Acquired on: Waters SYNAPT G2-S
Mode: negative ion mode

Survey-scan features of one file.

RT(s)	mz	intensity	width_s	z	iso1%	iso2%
21	304.913	2.3e2	6	-	-	-
22	278.879	3.3e2	15	-	-	-
35	136.939	3.8e3	4	-	-	-
37	217.119	1.8e3	5	-	-	-
37	145.098	1.6e3	6	-	-	-
37	164.056	7.6e2	6	-	-	-
38	112.985	2.9e3	4	-	-	-
38	126.002	9.6e2	4	-	-	-
38	154.016	9.1e2	4	-	-	-
39	215.032	1.8e3	4	-	-	-
39	389.013	7.3e2	3	-	-	-
40	223.045	4.4e3	5	-	-	-
40	209.066	3.7e3	3	-	-	-
40	124.991	3.3e3	4	-	-	-
40	466.123	2.9e3	4	-	-	-
40	451.110	2.7e3	3	-	-	-
40	182.012	2.2e3	3	-	-	-
40	387.114	1.8e3	4	-	-	-
40	205.035	1.6e3	3	-	-	-
40	711.220	1.6e3	3	-	-	-
40	835.284	1.4e3	3	-	-	-
40	212.022	1.3e3	4	-	-	-
40	168.031	8.4e2	4	-	-	-
40	281.087	7.5e2	5	-	-	-
40	703.192	7.1e2	4	-	-	-
40	308.098	7.0e2	5	-	-	-
40	221.065	6.4e2	5	-	-	-
41	174.012	4.1e3	3	-	-	-
41	144.029	2.4e3	4	-	-	-
41	701.191	2.2e3	4	-	-	-
41	503.161	2.1e3	4	-	-	-
41	163.024	1.5e3	6	-	-	-
41	549.167	1.1e3	4	-	-	-
41	225.051	1.0e3	4	-	-	-
41	220.082	1.0e3	4	-	-	-
41	143.034	9.6e2	4	-	-	-
41	113.024	8.4e2	9	-	-	-
41	267.072	6.9e2	7	-	-	-
41	240.018	6.6e2	4	-	-	-
41	187.109	6.5e2	4	-	-	-
41	154.061	6.3e2	6	-	-	-
41	190.018	5.2e2	4	-	-	-
41	182.995	5.0e2	6	-	-	-
42	111.019	3.7e3	4	-	-	-
42	173.056	2.8e3	4	-	-	-
42	273.028	2.3e3	4	-	-	-
42	171.006	1.2e3	6	-	-	-
42	242.078	1.1e3	4	-	-	-
42	119.034	1.1e3	9	-	-	-
42	316.115	7.2e2	4	-	-	-
42	116.034	6.5e2	5	-	-	-
42	173.093	5.0e2	4	-	-	-
43	163.061	3.0e3	7	-	-	-
43	159.029	2.6e3	7	-	-	-
43	146.045	2.6e3	5	-	-	-
43	106.980	2.1e3	6	-	-	-
43	158.045	2.0e3	6	-	-	-
43	141.019	6.2e2	7	-	-	-
43	203.019	5.5e2	6	-	-	-
43	114.018	3.4e2	14	-	-	-
43	211.000	3.2e2	6	-	-	-
44	188.056	3.2e3	5	-	-	-
44	246.005	1.9e3	4	-	-	-
44	157.013	1.2e3	5	-	-	-
44	252.054	1.1e3	7	-	-	-
44	311.038	1.0e3	4	-	-	-
44	243.017	9.8e2	5	-	-	-
44	367.027	5.7e2	7	-	-	-
44	236.023	5.3e2	5	-	-	-
44	265.055	4.9e2	6	-	-	-
46	424.049	4.0e3	5	-	-	-
46	127.051	8.9e2	4	-	-	-
46	111.210	8.4e2	7	-	-	-
46	234.991	7.4e2	6	-	-	-
46	145.061	6.6e2	6	-	-	-
47	435.958	3.9e3	4	1	18	-
47	1181.345	2.0e3	4	-	-	-
47	650.985	1.4e3	5	-	-	-
47	427.008	9.1e2	5	-	-	-
47	384.051	8.5e2	7	-	-	-
47	191.435	8.2e2	10	-	-	-
47	191.411	6.7e2	8	-	-	-
47	191.456	6.3e2	4	-	-	-
47	111.219	6.2e2	5	-	-	-
47	191.268	6.1e2	7	-	-	-
47	613.022	6.1e2	4	-	-	-
47	152.985	5.5e2	9	-	-	-
48	635.011	2.1e3	5	1	29	14
48	235.042	2.0e3	6	-	-	-
48	111.262	7.5e2	9	-	-	-
48	111.251	6.6e2	6	-	-	-
48	111.228	5.9e2	4	-	-	-
48	331.947	5.7e2	4	-	-	-
48	301.973	4.1e2	4	-	-	-
48	864.997	3.8e2	4	-	-	-
48	387.020	3.6e2	4	-	-	-
48	391.968	3.0e2	5	-	-	-
48	665.947	2.8e2	4	-	-	-
48	433.962	2.7e2	4	-	-	-
49	442.984	3.1e3	6	-	-	-
49	458.958	2.4e3	7	-	-	-
49	391.034	7.4e2	7	-	-	-
49	473.914	6.5e2	4	-	-	-
49	540.953	6.5e2	4	-	-	-
49	191.344	6.4e2	8	-	-	-
49	191.392	5.7e2	11	-	-	-
49	556.927	4.7e2	7	-	-	-
49	191.195	2.3e2	7	-	-	-
50	103.039	1.5e3	4	-	-	-
50	427.011	1.0e3	5	-	-	-
50	208.028	9.1e2	11	-	-	-
50	480.940	7.0e2	6	-	-	-
50	496.911	3.1e2	4	-	-	-
51	428.044	3.8e3	4	-	-	-
51	271.056	1.3e3	4	-	-	-
51	290.087	7.9e2	5	-	-	-
51	195.051	7.5e2	4	-	-	-
51	348.087	5.0e2	6	-	-	-
52	424.049	4.1e3	5	1	18	11
52	187.072	4.0e3	4	-	-	-
52	297.119	3.0e3	4	-	-	-
52	127.040	2.5e3	4	-	-	-
52	174.040	1.6e3	5	-	-	-
52	256.093	1.5e3	4	-	-	-
52	206.971	1.4e3	4	-	-	-
52	156.030	1.4e3	4	-	-	-
52	110.024	5.4e2	6	-	-	-
52	430.041	3.5e2	5	-	-	-
53	210.044	2.3e3	4	-	-	-
53	359.047	1.8e3	3	-	-	-
53	111.020	1.2e3	4	-	-	-
53	263.023	1.2e3	4	-	-	-
53	412.091	9.7e2	5	-	-	-
53	359.158	8.1e2	7	-	-	-
53	267.110	6.6e2	4	-	-	-
53	266.033	3.7e2	13	-	-	-
53	253.046	2.6e2	8	-	-	-
53	114.055	2.3e2	5	-	-	-
54	329.088	3.2e3	4	-	-	-
54	287.041	3.2e3	7	-	-	-
54	124.040	3.2e3	5	-	-	-
54	389.109	2.3e3	3	-	-	-
54	323.044	2.1e3	8	-	-	-
54	113.024	1.9e3	5	-	-	-
54	191.001	1.7e3	7	-	-	-
54	268.049	1.6e3	8	-	-	-
54	160.061	1.6e3	7	-	-	-
54	218.013	1.6e3	5	-	-	-
54	130.050	1.2e3	6	-	-	-
54	131.034	1.1e3	5	-	-	-
54	234.991	8.4e2	5	-	-	-
54	173.056	8.2e2	6	-	-	-
54	207.015	4.6e2	7	-	-	-
54	248.024	3.4e2	7	-	-	-
55	133.050	2.2e3	5	-	-	-
55	145.014	1.8e3	7	-	-	-
55	551.162	1.4e3	10	-	-	-
55	206.048	1.3e3	4	-	-	-
55	141.018	1.3e3	5	-	-	-
55	160.033	9.2e2	12	-	-	-
55	236.971	7.6e2	5	-	-	-
55	218.998	3.2e2	7	-	-	-
55	116.035	2.4e2	10	-	-	-
57	358.027	3.2e3	4	-	-	-
57	244.976	1.8e3	6	-	-	-
57	108.045	1.4e3	8	-	-	-
57	165.019	1.2e3	9	-	-	-
57	252.018	1.1e3	8	-	-	-
57	227.023	1.1e3	5	-	-	-
57	359.026	4.5e2	7	-	-	-
58	387.018	3.2e3	6	1	16	25
58	402.992	1.4e3	6	-	-	-
58	435.958	1.4e3	6	-	-	-
58	373.039	1.1e3	5	-	-	-
58	213.001	3.8e2	4	-	-	-
59	477.125	2.0e3	7	-	-	-
59	343.029	1.6e3	7	-	-	-
59	206.997	1.6e3	7	-	-	-
59	338.050	1.5e3	4	-	-	-
59	216.098	1.3e3	6	-	-	-
59	633.089	5.9e2	3	-	-	-
59	424.973	3.6e2	6	-	-	-
59	350.109	3.5e2	6	-	-	-
59	417.948	3.1e2	5	-	-	-
60	245.012	3.6e3	4	-	-	-
60	281.028	3.2e3	5	-	-	-
60	331.067	1.7e3	4	-	-	-
60	219.992	1.7e3	5	-	-	-
60	368.059	1.4e3	8	-	-	-
60	297.002	8.7e2	4	-	-	-
60	399.937	6.7e2	4	-	-	-
60	184.985	3.4e2	5	-	-	-
60	440.948	2.5e2	5	-	-	-
61	418.111	2.6e3	3	-	-	-
61	419.119	1.8e3	5	-	-	-
61	611.045	1.2e3	3	-	-	-
61	477.089	7.8e2	5	-	-	-
61	223.029	6.3e2	6	-	-	-
61	406.964	6.3e2	3	-	-	-
61	689.089	4.7e2	6	-	-	-
61	409.003	3.3e2	5	-	-	-
61	400.101	2.7e2	8	-	-	-
61	250.038	2.5e2	9	-	-	-
62	233.012	2.8e3	3	-	-	-
62	170.046	2.8e3	4	-	-	-
62	315.072	2.2e3	3	-	-	-
62	144.066	2.1e3	4	-	-	-
62	470.095	2.1e3	5	-	-	-
62	622.175	2.0e3	4	-	-	-
62	151.040	1.9e3	4	-	-	-
62	293.034	1.8e3	4	-	-	-
62	243.062	1.5e3	4	-	-	-
62	187.073	1.3e3	6	-	-	-
62	145.014	1.3e3	5	-	-	-
62	472.149	1.1e3	4	-	-	-
62	102.056	1.0e3	4	-	-	-
62	299.135	8.4e2	4	-	-	-
62	238.039	6.7e2	6	-	-	-
62	435.079	5.3e2	4	-	-	-
62	279.073	4.5e2	14	-	-	-
62	100.076	4.4e2	12	-	-	-
62	306.920	3.3e2	8	-	-	-
62	123.045	2.6e2	4	-	-	-
62	322.893	2.2e2	10	-	-	-
63	142.051	4.0e3	4	-	-	-
63	168.981	1.5e3	6	-	-	-
63	186.041	1.4e3	4	-	-	-
63	389.120	1.3e3	4	-	-	-
63	481.071	1.2e3	5	-	-	-
63	324.075	1.2e3	5	-	-	-
63	133.050	1.2e3	4	-	-	-
63	321.082	8.2e2	5	-	-	-
63	291.068	4.3e2	5	-	-	-
63	194.991	3.2e2	14	-	-	-
63	274.987	3.1e2	8	-	-	-
63	166.016	2.2e2	7	-	-	-
64	224.988	4.5e3	3	-	-	-
64	189.040	4.1e3	4	-	-	-
64	381.050	2.8e3	4	-	-	-
64	180.066	2.4e3	6	-	-	-
64	254.033	1.7e3	3	-	-	-
64	382.136	1.5e3	4	-	-	-
64	231.098	1.4e3	3	-	-	-
64	141.019	1.4e3	9	-	-	-
64	364.126	1.1e3	5	-	-	-
64	163.039	3.7e2	7	-	-	-
64	228.051	2.7e2	12	-	-	-
64	305.088	2.6e2	4	-	-	-
65	113.024	4.3e3	9	1	8	-
65	351.119	3.4e3	4	-	-	-
65	297.979	3.2e3	4	-	-	-
65	160.061	2.7e3	8	-	-	-
65	201.087	2.1e3	5	-	-	-
65	199.006	1.9e3	4	-	-	-
65	279.072	1.7e3	9	-	-	-
65	135.030	1.0e3	7	-	-	-
65	303.084	7.3e2	10	-	-	-
65	221.066	5.3e2	8	-	-	-
65	404.031	5.2e2	4	-	-	-
66	354.083	4.0e3	4	1	17	-
66	234.992	3.4e3	5	-	-	-
66	396.054	1.4e3	6	-	-	-
66	131.035	9.9e2	9	-	-	-
66	236.059	9.1e2	8	-	-	-
66	227.114	7.9e2	7	-	-	-
66	296.118	6.9e2	16	-	-	-
66	193.035	6.6e2	12	-	-	-
66	207.014	6.3e2	11	-	-	-
66	232.029	5.5e2	9	-	-	-
66	459.115	4.2e2	8	-	-	-
66	494.128	3.2e2	5	-	-	-
68	217.976	3.7e3	5	-	-	-
68	190.965	1.3e3	6	-	-	-
68	281.028	1.1e3	4	-	-	-
68	225.050	1.0e3	5	-	-	-
68	128.072	9.2e2	6	-	-	-
68	257.028	7.8e2	6	-	-	-
68	269.027	4.9e2	5	-	-	-
68	327.130	4.8e2	9	-	-	-
68	280.048	4.6e2	11	-	-	-
68	227.019	3.9e2	4	-	-	-
68	325.053	3.7e2	9	-	-	-
68	452.134	2.9e2	6	-	-	-
69	173.986	3.3e3	6	-	-	-
69	295.103	1.9e3	7	-	-	-
69	368.060	1.4e3	3	-	-	-
69	272.041	1.4e3	6	-	-	-
69	424.049	1.2e3	5	-	-	-
69	155.035	1.1e3	6	-	-	-
69	286.104	1.1e3	7	-	-	-
69	314.101	5.7e2	10	-	-	-
69	210.088	4.6e2	5	-	-	-
69	294.062	4.6e2	18	-	-	-
69	361.046	4.5e2	10	-	-	-
69	383.030	3.8e2	10	-	-	-
69	240.017	3.5e2	5	-	-	-
69	551.169	3.0e2	8	-	-	-
69	608.183	2.9e2	6	-	-	-
70	142.051	4.3e3	4	1	8	-
70	179.046	3.2e3	3	-	-	-
70	100.040	2.1e3	5	-	-	-
70	217.035	2.0e3	6	-	-	-
70	357.087	1.8e3	5	-	-	-
70	300.072	1.5e3	4	-	-	-
70	286.004	1.5e3	5	-	-	-
70	325.012	1.3e3	4	-	-	-
70	199.025	1.3e3	8	-	-	-
70	135.056	1.1e3	3	-	-	-
70	280.086	1.1e3	4	-	-	-
70	262.039	6.8e2	4	-	-	-
70	127.040	5.7e2	4	-	-	-
70	218.049	5.2e2	7	-	-	-
70	183.066	4.2e2	4	-	-	-
70	292.085	3.1e2	15	-	-	-
70	493.135	2.6e2	10	-	-	-
71	206.996	3.9e3	4	-	-	-
71	159.029	2.9e3	6	-	-	-
71	130.050	1.9e3	5	-	-	-
71	181.012	7.9e2	6	-	-	-
71	222.044	7.7e2	7	-	-	-
71	346.055	6.9e2	3	-	-	-
71	283.091	6.6e2	5	-	-	-
71	121.029	4.4e2	5	-	-	-
71	234.042	3.0e2	10	-	-	-
71	244.083	2.7e2	4	-	-	-
71	171.029	2.5e2	6	-	-	-
72	200.056	3.3e3	5	-	-	-
72	101.024	1.4e3	10	-	-	-
72	187.025	1.4e3	4	-	-	-
72	295.043	1.1e3	5	-	-	-
72	156.066	9.9e2	4	-	-	-
72	355.068	5.9e2	14	-	-	-
72	290.089	4.6e2	6	-	-	-
72	152.035	3.8e2	10	-	-	-
72	367.027	3.5e2	8	-	-	-
72	335.044	3.4e2	11	-	-	-
72	246.098	3.4e2	8	-	-	-
72	163.025	2.7e2	14	-	-	-
73	204.981	4.4e3	5	-	-	-
73	218.067	3.6e3	4	-	-	-
73	267.109	2.7e3	4	-	-	-
73	170.045	1.7e3	4	-	-	-
73	188.056	1.4e3	5	-	-	-
73	227.104	1.2e3	6	-	-	-
73	397.030	9.3e2	3	-	-	-
73	323.039	6.4e2	7	-	-	-
73	236.972	5.6e2	7	-	-	-
73	497.116	5.1e2	8	-	-	-
73	279.017	4.5e2	11	-	-	-
73	272.077	4.3e2	5	-	-	-
73	203.057	2.4e2	11	-	-	-
74	440.084	4.1e3	4	-	-	-
74	301.057	3.7e3	4	1	16	-
74	531.247	3.7e3	4	-	-	-
74	418.969	1.9e3	4	-	-	-
74	402.996	1.8e3	5	-	-	-
74	170.082	1.7e3	4	-	-	-
74	223.108	1.5e3	4	-	-	-
74	257.078	1.2e3	4	-	-	-
74	363.089	1.0e3	5	-	-	-
74	195.051	7.1e2	12	-	-	-
74	160.061	6.8e2	4	-	-	-
74	295.130	3.8e2	4	-	-	-
74	254.983	2.4e2	5	-	-	-
75	493.085	4.3e3	4	-	-	-
75	162.023	4.2e3	7	-	-	-
75	184.061	2.7e3	6	-	-	-
75	172.061	2.6e3	4	-	-	-
75	204.088	2.0e3	4	-	-	-
75	273.072	8.9e2	5	-	-	-
75	365.157	8.0e2	7	-	-	-
75	389.108	5.4e2	7	-	-	-
75	276.109	4.0e2	11	-	-	-
75	164.019	2.5e2	5	-	-	-
75	248.023	2.5e2	5	-	-	-
76	188.986	3.9e3	4	-	-	-
76	167.035	2.6e3	6	-	-	-
76	277.002	1.8e3	4	-	-	-
76	191.056	1.5e3	4	-	-	-
76	183.028	8.8e2	6	-	-	-
76	136.040	6.2e2	5	-	-	-
76	231.098	6.1e2	7	-	-	-
76	275.078	4.7e2	5	-	-	-
76	145.050	3.6e2	11	-	-	-
76	154.050	3.0e2	8	-	-	-
76	133.050	2.7e2	6	-	-	-
77	148.040	1.8e3	4	-	-	-
77	202.072	1.4e3	8	-	-	-
77	117.055	1.4e3	5	-	-	-
77	243.099	1.3e3	7	-	-	-
77	147.066	1.0e3	11	-	-	-
77	343.067	9.9e2	5	-	-	-
77	323.097	8.1e2	8	-	-	-
77	134.047	6.8e2	4	-	-	-
77	308.099	6.7e2	8	-	-	-
77	470.094	6.1e2	7	-	-	-
77	477.085	4.3e2	10	-	-	-
77	219.051	3.8e2	9	-	-	-
77	224.058	3.7e2	13	-	-	-
79	218.997	3.7e3	6	1	7	-
